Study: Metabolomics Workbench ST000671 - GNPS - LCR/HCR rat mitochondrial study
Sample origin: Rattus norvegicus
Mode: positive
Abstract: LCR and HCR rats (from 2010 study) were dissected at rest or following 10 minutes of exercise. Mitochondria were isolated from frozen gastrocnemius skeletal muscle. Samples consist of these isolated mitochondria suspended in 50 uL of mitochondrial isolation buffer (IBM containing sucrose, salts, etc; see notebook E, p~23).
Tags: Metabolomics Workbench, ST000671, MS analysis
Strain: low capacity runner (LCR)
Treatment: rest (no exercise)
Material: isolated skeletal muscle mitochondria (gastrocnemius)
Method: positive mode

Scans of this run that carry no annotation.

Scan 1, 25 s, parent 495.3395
# Ion m/z,Intensity
89.060,152
133.085,292
147.080,71
177.111,191
221.136,98
283.174,129
327.202,129
371.224,77
415.256,124
459.283,81
476.306,74
478.311,257
486.827,781
495.341,999

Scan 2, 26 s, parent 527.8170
# Ion m/z,Intensity
89.059,54
133.085,85
177.114,59
277.106,42
321.130,78
353.212,37
365.156,115
409.184,95
453.213,129
497.238,169
511.228,34
519.304,371
519.806,53
527.819,999

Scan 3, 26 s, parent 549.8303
# Ion m/z,Intensity
89.060,51
133.085,77
177.113,59
221.138,31
321.134,61
353.216,40
365.154,90
409.183,83
453.207,76
497.236,148
541.262,168
541.318,250
541.821,56
549.831,999

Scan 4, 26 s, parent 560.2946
# Ion m/z,Intensity
117.020,19
121.067,12
147.083,12
161.045,14
165.090,10
205.071,9
233.191,17
249.091,9
277.219,28
315.177,10
431.193,74
511.259,12
543.317,41
560.298,999

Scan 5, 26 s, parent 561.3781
# Ion m/z,Intensity
89.060,60
133.086,105
177.111,91
221.137,62
283.172,34
309.190,29
371.234,35
415.255,35
432.190,45
503.309,34
544.359,31
547.331,45
552.865,297
561.376,999

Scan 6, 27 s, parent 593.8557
# Ion m/z,Intensity
133.086,53
177.111,28
353.219,31
365.156,53
453.206,54
497.242,89
541.261,107
555.257,37
576.338,42
585.285,76
585.312,34
585.344,136
585.847,28
593.856,999

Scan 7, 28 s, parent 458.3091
# Ion m/z,Intensity
103.040,40
121.066,53
135.082,47
165.091,44
177.090,46
197.117,105
209.118,35
233.189,36
265.144,60
283.156,71
329.160,450
441.285,116
449.790,41
458.309,999

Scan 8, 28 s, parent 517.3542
# Ion m/z,Intensity
89.061,90
133.086,162
177.112,112
221.139,71
283.175,44
300.199,44
327.200,47
452.776,41
459.277,66
476.305,70
500.325,101
503.307,41
508.838,430
517.350,999

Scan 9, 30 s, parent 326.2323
# Ion m/z,Intensity
57.073,160
103.042,97
113.134,36
121.067,99
133.064,47
151.077,245
197.082,999
309.208,200
326.234,647

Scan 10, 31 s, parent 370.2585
# Ion m/z,Intensity
57.073,71
103.041,55
105.072,58
121.066,48
133.066,160
135.082,108
149.062,41
149.097,241
177.091,434
195.101,84
223.100,89
241.107,999
353.229,34
370.261,952

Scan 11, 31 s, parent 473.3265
# Ion m/z,Intensity
89.061,139
133.087,234
147.083,74
177.112,182
221.140,152
239.150,113
283.174,186
371.229,68
408.756,77
415.259,124
456.302,259
459.284,107
464.815,732
473.327,999

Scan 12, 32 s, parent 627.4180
# Ion m/z,Intensity
89.061,47
133.087,102
177.114,55
221.139,30
277.215,23
415.254,25
476.308,24
547.339,23
564.358,24
591.358,25
608.382,24
610.385,24
618.907,217
627.418,999

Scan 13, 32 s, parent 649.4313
# Ion m/z,Intensity
89.061,32
133.087,66
177.114,44
221.139,21
233.190,20
277.217,25
353.221,16
503.310,16
564.364,20
608.384,18
632.396,18
640.918,112
641.422,17
649.428,999

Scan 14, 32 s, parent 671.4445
# Ion m/z,Intensity
89.062,41
133.087,87
177.113,55
221.138,31
265.169,23
277.216,29
503.308,19
564.352,27
591.361,23
608.391,23
635.373,20
662.928,150
663.434,25
671.445,999

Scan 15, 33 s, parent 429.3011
# Ion m/z,Intensity
89.061,235
133.085,230
147.080,197
177.113,207
195.124,260
235.139,141
239.147,247
283.176,209
315.216,222
327.196,190
371.226,132
412.274,585
420.789,870
429.300,999

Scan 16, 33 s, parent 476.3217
# Ion m/z,Intensity
89.062,39
121.066,53
133.086,91
147.082,32
165.090,26
177.125,99
209.112,22
221.154,139
265.180,46
371.238,18
403.240,53
415.266,21
459.294,683
476.320,999

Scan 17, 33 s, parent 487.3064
# Ion m/z,Intensity
57.072,33
87.047,27
121.070,45
133.085,52
147.082,38
161.044,38
177.111,42
233.193,33
277.217,107
279.163,66
293.120,26
422.730,133
478.803,58
487.307,999

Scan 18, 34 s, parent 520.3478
# Ion m/z,Intensity
89.060,28
121.066,20
133.086,51
147.079,20
165.087,11
177.124,85
221.151,104
265.179,49
309.197,13
415.266,20
447.260,20
459.298,18
503.319,401
520.345,999

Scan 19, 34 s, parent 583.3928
# Ion m/z,Intensity
89.061,58
133.086,103
177.113,80
221.138,37
233.189,32
277.216,49
371.224,26
415.252,27
518.815,51
547.331,27
566.366,29
574.875,300
575.377,42
583.390,999

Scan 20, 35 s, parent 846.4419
# Ion m/z,Intensity
119.086,113
135.081,33
281.138,56
415.211,999
432.237,399
846.437,260

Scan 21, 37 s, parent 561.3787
# Ion m/z,Intensity
89.061,65
133.086,117
177.113,77
221.139,38
233.192,40
277.218,54
415.256,32
496.804,67
503.306,29
520.333,28
544.356,28
552.867,408
553.370,32
561.380,999

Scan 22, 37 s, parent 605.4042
# Ion m/z,Intensity
89.061,46
133.086,100
177.114,74
221.140,40
277.216,27
415.253,28
459.279,31
503.309,29
547.335,30
564.362,33
588.377,24
591.358,22
596.890,245
605.404,999

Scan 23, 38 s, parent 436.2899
# Ion m/z,Intensity
57.072,78
89.061,56
103.041,109
121.064,77
133.088,83
165.091,74
191.093,48
209.116,68
233.189,69
277.216,112
289.216,48
371.718,96
427.775,129
436.291,999

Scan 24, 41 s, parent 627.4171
# Ion m/z,Intensity
89.061,64
133.086,107
177.113,72
221.140,45
353.220,24
415.256,25
476.305,26
503.312,23
547.331,29
564.365,29
591.363,33
608.386,25
618.906,271
627.419,999

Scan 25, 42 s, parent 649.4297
# Ion m/z,Intensity
89.061,35
133.087,72
177.113,48
221.140,37
397.243,19
415.257,19
459.282,22
520.336,20
547.336,17
564.365,21
608.383,28
632.390,35
640.917,158
649.429,999

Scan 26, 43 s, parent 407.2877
# Ion m/z,Intensity
57.073,224
89.061,225
121.066,191
133.085,276
147.081,119
165.093,132
177.114,185
233.190,110
235.134,101
277.217,218
342.713,176
390.261,166
398.776,812
407.290,999

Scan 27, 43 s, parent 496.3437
# Ion m/z,Intensity
57.073,155
89.062,216
121.065,166
133.086,331
165.091,108
177.113,232
233.190,136
277.217,207
278.219,115
431.266,407
431.767,136
487.328,999
487.829,495
496.341,934

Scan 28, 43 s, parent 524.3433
# Ion m/z,Intensity
89.062,51
103.041,34
121.065,42
133.086,73
177.111,53
221.134,39
233.191,69
277.217,87
279.141,35
295.170,32
459.768,139
515.830,373
516.335,65
524.341,999

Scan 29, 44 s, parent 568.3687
# Ion m/z,Intensity
89.061,39
131.068,29
133.086,73
147.079,25
177.113,39
221.139,31
233.188,48
235.119,27
277.215,63
321.245,30
503.790,94
559.853,312
560.354,28
568.368,999

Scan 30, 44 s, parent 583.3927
# Ion m/z,Intensity
89.061,47
133.087,101
177.112,83
221.138,50
233.190,29
277.215,38
309.189,26
327.199,26
371.228,26
518.817,34
564.354,30
574.878,272
575.375,40
583.393,999

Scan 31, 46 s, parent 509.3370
# Ion m/z,Intensity
57.074,187
89.061,327
121.066,304
133.085,220
147.081,327
205.108,242
221.142,251
233.188,304
277.215,679
393.096,357
444.755,285
486.827,595
491.811,199
500.804,999

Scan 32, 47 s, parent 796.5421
# Ion m/z,Intensity
89.061,33
133.086,106
175.097,35
177.112,83
221.138,31
233.190,81
265.164,26
277.216,163
309.190,26
321.242,59
667.388,56
779.510,566
793.998,33
796.536,999

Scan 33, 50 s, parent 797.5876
# Ion m/z,Intensity
89.061,56
133.086,158
175.097,46
177.112,108
233.190,92
234.193,62
277.216,180
278.220,135
321.243,51
322.246,48
668.392,66
779.515,56
780.517,999
794.994,58

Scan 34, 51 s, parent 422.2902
# Ion m/z,Intensity
57.075,191
89.063,476
121.065,312
131.074,144
133.086,327
147.074,229
147.082,153
149.098,154
177.113,336
263.209,717
349.097,825
364.722,241
405.161,381
413.776,999

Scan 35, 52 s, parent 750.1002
# Ion m/z,Intensity
59.061,425
60.061,95
233.196,469
321.233,441
337.158,226
733.409,333
733.483,999

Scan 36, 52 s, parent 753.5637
# Ion m/z,Intensity
89.061,66
133.087,174
175.098,45
177.113,117
233.191,105
234.194,73
277.217,203
278.221,168
321.244,57
322.247,58
624.367,85
735.490,60
736.492,999
751.117,54

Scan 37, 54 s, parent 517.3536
# Ion m/z,Intensity
57.072,50
89.061,87
121.065,81
133.086,146
165.090,58
177.112,92
221.138,41
233.190,111
277.215,122
321.244,30
452.776,221
508.840,496
509.341,47
517.352,999

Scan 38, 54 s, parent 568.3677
# Ion m/z,Intensity
87.046,36
89.061,42
121.064,27
131.064,29
133.085,52
147.067,26
177.113,32
233.189,38
277.214,78
321.243,30
503.789,130
559.854,282
560.362,35
568.370,999

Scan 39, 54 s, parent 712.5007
# Ion m/z,Intensity
89.060,12
131.069,6
133.085,11
134.091,12
177.110,10
178.117,6
256.159,7
278.222,12
279.224,18
582.335,12
694.474,37
695.474,132
695.524,9
712.501,999

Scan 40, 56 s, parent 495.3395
# Ion m/z,Intensity
57.072,80
89.060,110
121.064,114
133.086,162
165.091,75
177.112,102
209.117,39
221.138,46
233.189,116
277.216,147
430.764,291
486.827,645
487.327,57
495.341,999

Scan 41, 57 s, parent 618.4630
# Ion m/z,Intensity
59.062,278
103.045,92
133.088,157
147.081,110
165.088,175
175.095,120
177.111,241
201.134,128
205.106,65
231.180,275
233.182,277
275.195,526
277.221,151
601.375,999

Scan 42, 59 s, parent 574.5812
# Ion m/z,Intensity
89.062,89
133.058,145
133.071,72
133.085,253
161.092,80
165.100,241
177.115,125
231.166,48
275.201,468
363.248,179
451.310,133
557.360,999
557.388,222

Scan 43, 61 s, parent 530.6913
# Ion m/z,Intensity
59.063,100
133.062,60
133.086,180
177.109,276
233.202,317
277.212,346
319.221,185
403.229,208
469.312,562
513.332,999
513.364,823
515.364,471

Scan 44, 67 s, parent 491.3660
# Ion m/z,Intensity
89.061,52
121.064,40
122.067,38
134.091,31
148.084,24
165.089,26
278.218,52
280.229,30
360.210,75
361.214,137
362.214,178
473.341,49
474.340,749
491.369,999

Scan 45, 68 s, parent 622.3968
# Ion m/z,Intensity
89.061,56
133.086,111
134.089,40
177.111,66
233.190,71
234.193,65
277.217,112
278.220,133
279.223,78
322.246,40
492.288,61
493.292,116
604.411,149
605.416,999

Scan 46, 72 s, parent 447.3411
# Ion m/z,Intensity
121.064,52
122.068,52
133.086,42
165.088,49
166.093,49
211.124,38
278.219,61
280.224,42
316.189,68
317.189,287
318.188,344
429.313,46
430.314,836
447.339,999

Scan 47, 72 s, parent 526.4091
# Ion m/z,Intensity
55.061,8
83.085,10
91.058,8
100.113,187
107.080,6
119.089,15
246.120,9
385.272,252
422.227,11
427.297,17
466.262,126
508.277,24
526.411,999

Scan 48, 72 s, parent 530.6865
# Ion m/z,Intensity
59.064,999
59.072,145
60.062,110
60.079,341
73.029,201
87.046,264
149.094,154
165.091,161
233.181,96
277.225,366
315.179,167
321.242,338
373.169,121
515.350,357

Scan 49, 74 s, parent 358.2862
# Ion m/z,Intensity
57.073,45
89.060,44
95.054,40
121.064,173
122.068,125
123.073,69
165.090,99
166.093,138
167.093,83
227.127,298
228.131,788
229.132,999
341.258,159
358.284,919

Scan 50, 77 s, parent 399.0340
# Ion m/z,Intensity
89.068,92
121.060,213
121.078,142
165.085,125
271.154,574
277.217,54
383.277,999

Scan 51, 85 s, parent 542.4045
# Ion m/z,Intensity
88.075,10
88.113,247
89.062,10
102.125,11
223.049,23
277.205,26
421.928,11
486.150,112
496.177,12
542.406,999

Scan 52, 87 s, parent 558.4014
# Ion m/z,Intensity
88.114,33
89.062,24
101.063,23
133.084,62
165.087,27
177.110,22
259.206,35
347.254,21
372.238,29
373.238,25
403.228,54
458.793,91
541.371,181
558.400,999

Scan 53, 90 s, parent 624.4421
# Ion m/z,Intensity
89.062,36
133.088,38
155.098,15
177.106,24
177.118,12
184.074,25
221.143,38
516.310,66
524.827,156
607.374,22
607.412,15
607.428,49
615.915,11
624.437,999

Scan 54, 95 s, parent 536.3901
# Ion m/z,Intensity
89.059,131
133.085,91
177.110,106
199.131,16
221.140,60
243.154,27
281.056,39
325.200,42
428.262,69
428.277,24
436.773,300
503.312,19
519.299,53
536.392,999

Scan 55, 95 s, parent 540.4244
# Ion m/z,Intensity
83.088,24
100.111,101
119.083,6
531.336,24
531.870,48
540.426,999

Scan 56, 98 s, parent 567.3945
# Ion m/z,Intensity
89.063,16
121.067,11
133.086,46
177.110,13
333.282,12
466.279,7
474.781,22
474.804,29
502.821,45
530.852,15
558.880,164
567.395,999

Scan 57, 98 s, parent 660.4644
# Ion m/z,Intensity
133.083,44
177.111,23
273.220,14
273.235,7
299.228,7
459.277,27
460.276,9
461.291,27
531.309,59
643.438,118
660.474,999

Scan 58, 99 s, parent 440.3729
# Ion m/z,Intensity
88.113,986
161.091,35
161.100,70
281.187,46
310.998,537
327.284,150
367.065,886
367.092,53
423.133,512
423.293,341
440.369,999

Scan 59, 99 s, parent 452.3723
# Ion m/z,Intensity
55.056,13
57.075,17
83.091,8
89.060,17
100.113,192
121.068,10
133.086,66
163.110,11
167.103,11
229.002,40
435.168,74
443.304,131
443.802,128
452.372,999

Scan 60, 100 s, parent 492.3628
# Ion m/z,Intensity
89.062,216
133.089,151
155.104,163
228.998,248
363.175,166
384.236,421
392.747,550
415.259,133
419.251,179
436.172,524
475.288,48
475.311,190
492.362,999

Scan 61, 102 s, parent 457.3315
# Ion m/z,Intensity
57.073,14
101.057,27
101.067,9
102.062,9
121.067,40
133.085,10
289.252,35
328.184,37
328.290,17
364.733,26
420.768,9
440.313,39
448.818,138
457.332,999

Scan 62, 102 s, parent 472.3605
# Ion m/z,Intensity
121.067,43
133.087,60
165.092,55
177.114,21
209.117,35
227.128,21
261.221,34
305.251,35
315.183,335
343.209,45
371.245,68
399.277,78
455.339,563
472.364,999

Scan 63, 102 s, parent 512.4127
# Ion m/z,Intensity
89.061,66
133.086,51
177.111,55
184.077,29
185.080,18
186.080,22
327.202,425
495.392,145
512.412,999

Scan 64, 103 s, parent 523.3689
# Ion m/z,Intensity
89.061,23
133.084,18
177.118,19
184.074,31
185.077,18
277.217,9
289.255,18
430.769,106
458.792,91
486.815,43
514.840,30
514.865,154
515.355,12
523.368,999

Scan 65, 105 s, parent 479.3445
# Ion m/z,Intensity
57.072,46
121.064,41
133.084,35
177.124,25
209.117,28
221.140,29
289.247,61
378.228,27
386.740,110
414.769,61
442.797,106
470.834,313
471.331,45
479.346,999

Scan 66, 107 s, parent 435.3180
# Ion m/z,Intensity
117.010,181
121.065,125
133.083,159
165.030,382
183.040,483
228.997,264
229.006,492
289.249,111
333.278,178
379.105,317
398.773,211
417.166,199
426.814,168
435.316,999

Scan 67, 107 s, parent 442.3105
# Ion m/z,Intensity
57.073,61
271.148,173
313.206,66
369.227,95
405.762,75
425.297,51
433.785,26
442.317,999

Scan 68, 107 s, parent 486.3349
# Ion m/z,Intensity
71.089,60
121.066,139
133.089,90
165.089,92
177.115,105
197.118,69
209.111,77
275.232,67
315.180,263
319.263,72
449.792,76
469.355,664
477.822,78
486.339,999

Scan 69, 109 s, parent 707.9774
# Ion m/z,Intensity
89.061,61
133.086,157
177.111,75
265.163,43
275.236,48
276.240,44
277.216,54
309.195,41
319.261,124
320.267,140
578.358,167
690.489,999
691.462,221
707.981,188

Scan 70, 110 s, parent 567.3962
# Ion m/z,Intensity
89.061,48
121.072,21
133.085,125
147.083,16
165.097,25
177.112,26
333.280,35
474.784,42
475.280,56
502.818,86
530.836,44
558.884,76
567.397,999

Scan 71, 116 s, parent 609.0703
# Ion m/z,Intensity
100.119,630
175.098,93
221.145,312
445.205,443
591.371,170
603.406,344
609.067,999

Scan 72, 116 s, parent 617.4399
# Ion m/z,Intensity
89.062,37
133.086,98
177.116,64
259.205,29
327.195,59
417.257,44
473.264,91
532.337,193
535.354,34
564.364,43
591.346,57
600.398,53
608.925,227
617.441,999

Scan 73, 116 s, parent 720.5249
# Ion m/z,Intensity
89.061,19
133.086,53
177.112,44
221.145,34
265.169,23
277.216,13
289.251,23
333.280,86
377.305,19
535.311,37
591.372,112
647.436,58
703.498,327
720.523,999

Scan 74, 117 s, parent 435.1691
# Ion m/z,Intensity
89.056,301
165.086,246
183.045,173
229.006,869
342.719,591
398.776,382
426.801,792
435.164,999

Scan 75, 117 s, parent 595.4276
# Ion m/z,Intensity
89.061,65
133.087,69
175.099,35
177.116,18
221.132,39
239.158,41
283.175,22
327.196,60
371.233,76
476.307,43
520.335,75
586.912,240
589.375,32
595.421,999

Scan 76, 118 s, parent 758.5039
# Ion m/z,Intensity
89.064,306
100.114,542
133.088,182
191.110,359
233.192,297
235.130,398
265.172,317
277.218,324
309.182,342
590.389,315
659.481,999
740.983,530
741.008,353
749.989,533

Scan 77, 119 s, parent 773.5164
# Ion m/z,Intensity
89.061,15
133.088,32
177.113,16
265.112,10
369.245,11
414.283,16
415.252,16
432.278,12
477.321,13
709.482,16
741.469,11
765.001,32
771.040,22
773.521,999

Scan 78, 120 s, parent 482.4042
# Ion m/z,Intensity
89.062,53
133.062,15
133.087,120
149.097,24
177.091,26
177.114,66
195.126,23
223.096,18
239.145,19
241.108,94
283.175,694
465.377,201
482.402,999

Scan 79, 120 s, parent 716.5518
# Ion m/z,Intensity
89.060,15
133.085,52
177.111,49
184.073,16
205.073,17
221.140,21
265.163,15
277.213,19
309.193,10
439.340,17
475.223,9
503.306,175
699.534,22
716.550,999

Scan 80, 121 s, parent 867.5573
# Ion m/z,Intensity
133.077,19
175.114,29
191.107,8
221.143,41
233.194,8
510.354,25
769.503,77
785.464,54
850.580,193
867.561,999

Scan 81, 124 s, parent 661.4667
# Ion m/z,Intensity
89.061,31
133.084,44
175.096,18
177.109,46
184.070,13
459.290,24
476.303,14
547.341,26
564.348,30
608.397,18
635.395,18
652.404,33
652.953,104
661.469,999

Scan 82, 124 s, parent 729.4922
# Ion m/z,Intensity
131.069,16
133.087,36
177.112,17
221.133,13
277.216,19
476.299,14
620.436,16
652.410,12
653.409,12
656.906,12
664.927,18
720.973,82
721.480,34
729.492,999

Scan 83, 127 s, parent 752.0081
# Ion m/z,Intensity
89.062,36
133.085,64
175.094,43
233.188,73
277.217,135
321.241,75
620.429,47
653.427,121
664.461,39
697.450,90
735.471,149
735.497,170
743.510,103
752.004,999

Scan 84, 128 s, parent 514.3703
# Ion m/z,Intensity
103.037,31
121.070,46
147.085,26
165.089,23
311.154,35
327.214,27
329.161,158
367.210,85
385.224,102
423.271,101
441.292,32
479.345,99
497.350,77
514.375,999

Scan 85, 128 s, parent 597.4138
# Ion m/z,Intensity
89.060,59
221.138,43
532.839,156
537.283,78
580.384,93
588.911,358
597.414,999

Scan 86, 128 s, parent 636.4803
# Ion m/z,Intensity
133.090,17
134.091,22
221.147,22
450.276,38
451.278,41
505.331,15
506.328,65
507.345,107
562.394,16
563.399,64
618.467,50
619.454,126
619.483,58
636.484,999

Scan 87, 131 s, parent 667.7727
# Ion m/z,Intensity
89.057,54
119.088,21
165.095,98
175.095,75
177.111,114
233.188,87
259.205,31
277.213,32
650.449,97
662.425,391
667.774,999

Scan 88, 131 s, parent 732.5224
# Ion m/z,Intensity
95.088,18
113.097,96
131.077,6
177.116,6
277.220,8
321.242,27
603.409,260
620.439,12
715.516,9
732.528,999

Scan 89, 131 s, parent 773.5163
# Ion m/z,Intensity
133.084,16
177.115,35
221.139,12
233.184,22
277.213,29
283.180,14
432.278,26
476.314,32
515.357,19
520.334,24
652.394,21
713.403,11
734.506,23
773.511,999

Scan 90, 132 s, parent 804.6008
# Ion m/z,Intensity
89.058,32
133.089,12
177.118,18
221.133,20
804.607,999

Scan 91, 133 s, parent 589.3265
# Ion m/z,Intensity
121.064,80
133.086,168
165.091,92
177.112,166
221.152,131
333.278,85
403.232,331
404.235,246
459.294,507
460.298,687
515.357,319
516.361,442
571.420,437
572.422,999
